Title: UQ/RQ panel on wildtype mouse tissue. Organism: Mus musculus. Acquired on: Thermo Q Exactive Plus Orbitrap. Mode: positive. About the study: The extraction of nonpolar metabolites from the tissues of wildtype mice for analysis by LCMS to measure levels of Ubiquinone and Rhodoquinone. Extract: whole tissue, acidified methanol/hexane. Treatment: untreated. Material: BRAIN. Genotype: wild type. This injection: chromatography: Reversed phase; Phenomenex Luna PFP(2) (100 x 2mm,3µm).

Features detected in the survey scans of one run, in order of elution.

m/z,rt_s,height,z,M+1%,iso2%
748.600,158,7.6e4,-,-,-
851.546,158,2.9e4,-,-,-
821.582,158,2.7e4,-,-,-
824.550,158,2.5e4,-,-,-
886.543,158,4.2e4,-,-,-
818.533,159,2.9e4,-,-,-
735.847,159,2.5e4,-,-,-
760.810,159,8.0e4,-,-,-
733.594,159,7.8e4,-,-,-
900.549,159,2.4e4,-,-,-
748.582,160,6.9e4,1,34,-
772.590,160,7.3e4,-,-,-
733.593,160,8.5e4,-,-,-
821.571,161,2.6e4,-,-,-
894.550,161,2.4e4,-,-,-
822.543,161,4.6e4,-,-,-
863.522,161,2.8e4,-,-,-
850.563,161,7.7e4,-,-,-
775.583,161,6.7e4,-,-,-
816.556,161,5.8e4,-,-,-
760.215,161,4.1e4,-,-,-
892.518,161,2.9e4,-,-,-
842.572,161,4.1e4,-,-,-
824.541,161,2.8e4,-,-,-
874.494,162,4.5e4,-,-,-
906.594,162,2.8e4,-,-,-
630.620,162,3.1e4,-,-,-
749.547,162,2.5e4,-,-,-
685.395,162,4.1e4,-,-,-
721.567,162,3.7e4,-,-,-
873.636,162,3.4e4,-,-,-
845.537,162,5.2e4,-,-,-
886.542,162,5.2e4,-,-,-
912.540,162,2.9e4,-,-,-
878.550,162,2.5e4,-,-,-
738.577,162,3.4e4,-,-,-
760.359,162,8.5e4,-,-,-
802.561,163,5.3e4,-,-,-
735.847,163,2.6e4,-,-,-
766.546,163,9.3e4,-,-,-
761.216,163,2.7e4,-,-,-
861.635,163,2.4e4,-,-,-
822.552,163,5.1e4,-,-,-
775.606,163,6.9e4,-,-,-
877.550,163,3.0e4,-,-,-
846.536,163,2.5e4,-,-,-
748.598,163,7.1e4,-,-,-
848.558,163,5.6e4,-,-,-
892.518,163,2.9e4,-,-,-
901.805,163,2.4e4,-,-,-
862.524,164,3.4e4,-,-,-
805.054,164,2.7e4,-,-,-
735.303,164,2.5e4,-,-,-
881.759,164,7.3e4,-,-,-
910.540,164,4.2e4,-,-,-
821.577,164,3.0e4,-,-,-
830.730,164,2.8e4,-,-,-
858.748,164,5.0e4,-,-,-
632.635,164,3.7e4,-,-,-
842.568,164,3.4e4,-,-,-
760.358,164,8.2e4,-,-,-
797.581,164,4.9e4,-,-,-
600.510,164,4.4e4,-,-,-
772.579,164,7.2e4,-,-,-
886.538,164,4.1e4,-,-,-
906.595,164,2.7e4,-,-,-
878.535,164,2.4e4,-,-,-
902.558,164,3.2e4,-,-,-
733.605,165,8.8e4,-,-,-
818.521,165,4.3e4,-,-,-
881.512,165,3.8e4,-,-,-
775.584,165,6.9e4,-,-,-
797.592,165,5.5e4,-,-,-
872.557,165,3.5e4,-,-,-
733.599,165,9.0e4,-,-,-
818.539,165,3.7e4,-,-,-
862.522,165,3.3e4,-,-,-
773.572,165,2.9e4,-,-,-
863.524,165,2.9e4,-,-,-
761.216,165,2.8e4,-,-,-
823.549,165,2.7e4,-,-,-
848.564,165,4.8e4,-,-,-
824.542,165,3.8e4,-,-,-
860.486,165,7.0e4,-,-,-
816.714,165,5.5e4,-,-,-
775.610,166,7.0e4,-,-,-
749.576,166,2.7e4,-,-,-
748.598,166,7.5e4,-,-,-
734.353,166,4.6e4,-,-,-
740.535,166,3.2e4,-,-,-
902.561,166,3.5e4,-,-,-
630.619,166,3.4e4,-,-,-
721.558,166,2.9e4,-,-,-
894.547,167,2.6e4,-,-,-
619.528,167,4.2e4,-,-,-
912.542,167,3.0e4,-,-,-
772.071,167,2.6e4,-,-,-
842.572,167,4.1e4,-,-,-
821.582,167,3.1e4,-,-,-
783.062,167,2.7e4,-,-,-
861.635,167,2.5e4,-,-,-
850.548,168,6.5e4,-,-,-
818.527,168,4.1e4,-,-,-
873.635,168,3.4e4,-,-,-
852.504,168,2.7e4,-,-,-
856.747,168,6.5e4,-,-,-
858.762,168,4.3e4,-,-,-
630.633,168,4.3e4,-,-,-
880.746,168,2.5e4,-,-,-
902.805,168,2.4e4,-,-,-
860.512,168,7.0e4,-,-,-
880.503,168,5.0e4,-,-,-
821.567,168,3.0e4,-,-,-
868.529,168,2.4e4,-,-,-
760.359,168,9.2e4,-,-,-
775.609,168,7.7e4,-,-,-
802.566,168,5.0e4,-,-,-
851.545,168,3.3e4,-,-,-
874.489,168,4.3e4,-,-,-
805.566,168,3.8e4,-,-,-
919.542,168,3.1e4,-,-,-
815.542,168,2.8e4,-,-,-
735.303,168,2.5e4,-,-,-
849.557,168,3.2e4,-,-,-
902.558,168,3.0e4,1,77,-
749.549,168,2.4e4,-,-,-
889.568,168,4.0e4,-,-,-
899.784,169,3.0e4,-,-,-
877.563,169,3.4e4,-,-,-
886.785,169,2.4e4,-,-,-
773.575,169,2.7e4,-,-,-
773.445,169,2.7e4,-,-,-
797.588,170,5.5e4,-,-,-
826.570,170,2.8e4,-,-,-
858.739,170,5.1e4,-,-,-
875.498,170,3.5e4,-,-,-
821.584,170,2.5e4,-,-,-
882.762,170,4.2e4,-,-,-
761.039,170,2.5e4,-,-,-
820.586,170,5.3e4,-,-,-
850.562,170,7.6e4,-,-,-
859.769,170,4.0e4,-,-,-
630.619,170,3.0e4,-,-,-
873.779,170,2.6e4,-,-,-
846.753,170,2.6e4,-,-,-
816.548,171,4.9e4,1,56,-
853.728,171,4.5e4,-,-,-
821.569,171,3.0e4,-,-,-
848.555,171,5.4e4,-,-,-
830.556,171,4.4e4,-,-,-
630.632,171,5.3e4,-,-,-
884.778,171,3.8e4,-,-,-
854.730,171,2.7e4,-,-,-
821.584,171,2.5e4,-,-,-
760.359,171,9.0e4,-,-,-
862.518,171,3.8e4,-,-,-
892.519,171,3.1e4,-,-,-
846.538,171,2.8e4,-,-,-
817.568,171,2.8e4,-,-,-
600.509,171,4.5e4,-,-,-
721.577,171,3.6e4,-,-,-
863.510,171,2.5e4,-,-,-
761.214,172,3.1e4,-,-,-
738.578,172,3.0e4,-,-,-
901.803,172,2.4e4,-,-,-
733.597,172,9.0e4,-,-,-
886.540,172,4.2e4,-,-,-
858.762,172,4.4e4,-,-,-
726.539,172,2.6e4,-,-,-
848.564,172,5.2e4,-,-,-
631.628,172,2.7e4,-,-,-
773.445,172,2.5e4,-,-,-
805.563,172,4.0e4,-,-,-
860.511,173,5.5e4,-,-,-
842.577,173,4.1e4,-,-,-
818.523,173,4.1e4,-,-,-
802.555,173,4.0e4,-,-,-
892.518,173,2.9e4,-,-,-
641.367,173,7.5e4,-,-,-
918.544,173,5.4e4,-,-,-
872.765,173,5.3e4,-,-,-
625.395,173,4.5e4,-,-,-
669.420,173,4.0e4,1,36,-
824.540,173,3.6e4,-,-,-
686.397,173,2.9e4,-,-,-
896.770,173,2.4e4,-,-,-
877.551,173,3.1e4,-,-,-
730.436,173,2.4e4,-,-,-
906.592,173,2.7e4,-,-,-
858.742,173,4.8e4,-,-,-
862.507,174,3.7e4,-,-,-
820.596,174,4.1e4,-,-,-
685.398,174,2.6e4,-,-,-
879.744,174,8.4e4,-,-,-
827.708,174,3.9e4,-,-,-
871.754,174,2.8e4,-,-,-
929.780,174,2.4e4,-,-,-
603.413,175,8.2e4,-,-,-
873.638,175,4.2e4,-,-,-
878.544,175,3.3e4,-,-,-
